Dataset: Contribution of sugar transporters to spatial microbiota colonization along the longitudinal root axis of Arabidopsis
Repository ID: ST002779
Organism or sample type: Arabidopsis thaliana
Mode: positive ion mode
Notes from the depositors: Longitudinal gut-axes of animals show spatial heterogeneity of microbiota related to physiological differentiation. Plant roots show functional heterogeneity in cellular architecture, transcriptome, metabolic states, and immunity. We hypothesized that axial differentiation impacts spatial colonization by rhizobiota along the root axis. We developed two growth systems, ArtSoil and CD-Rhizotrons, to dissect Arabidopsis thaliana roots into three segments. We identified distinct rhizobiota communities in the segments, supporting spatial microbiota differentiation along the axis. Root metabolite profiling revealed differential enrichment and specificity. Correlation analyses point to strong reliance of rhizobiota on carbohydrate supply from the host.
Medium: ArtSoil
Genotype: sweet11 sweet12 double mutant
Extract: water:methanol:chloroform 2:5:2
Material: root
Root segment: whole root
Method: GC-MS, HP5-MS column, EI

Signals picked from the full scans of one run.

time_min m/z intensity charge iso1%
8.27 180.1 4.6e4 1 16
8.27 106.1 2.3e4 - -
8.28 73.1 9.2e4 1 10
8.28 117.1 4.5e4 1 15
8.28 116.1 2.1e4 - -
8.28 131.1 6.4e4 1 12
8.32 179.0 5.3e4 - -
8.32 135.0 2.7e4 1 17
8.32 105.0 2.6e4 - -
8.33 110.0 2.0e4 1 6
8.42 175.1 3.0e4 1 15
8.44 132.0 2.3e4 - -
8.44 116.0 2.0e4 - -
8.46 117.0 2.0e4 1 15
8.46 201.1 3.2e4 1 17
8.50 131.1 2.5e4 - -
8.52 84.1 6.3e4 1 7
8.57 174.1 5.2e5 1 19
8.57 73.1 1.1e5 1 9
8.57 100.0 5.4e4 1 14
8.57 86.0 4.5e4 1 13
8.62 158.1 1.8e5 1 15
8.65 218.1 3.2e4 - -
8.66 299.1 8.4e6 - -
8.66 147.1 5.1e5 1 16
8.66 205.1 2.0e5 1 24
8.66 117.0 8.1e4 1 16
8.66 103.0 7.0e4 - -
8.66 300.1 3.8e6 - -
8.66 314.1 2.9e6 1 27
8.66 301.1 2.2e6 1 18
8.66 73.1 1.8e6 1 9
8.66 283.0 8.9e5 1 24
8.66 207.0 7.2e5 1 20
8.66 133.0 5.3e5 1 17
8.66 193.0 5.1e5 1 19
8.66 191.0 4.1e5 1 21
8.66 211.0 3.6e5 1 15
8.66 225.0 3.4e5 1 18
8.66 135.0 1.9e5 1 12
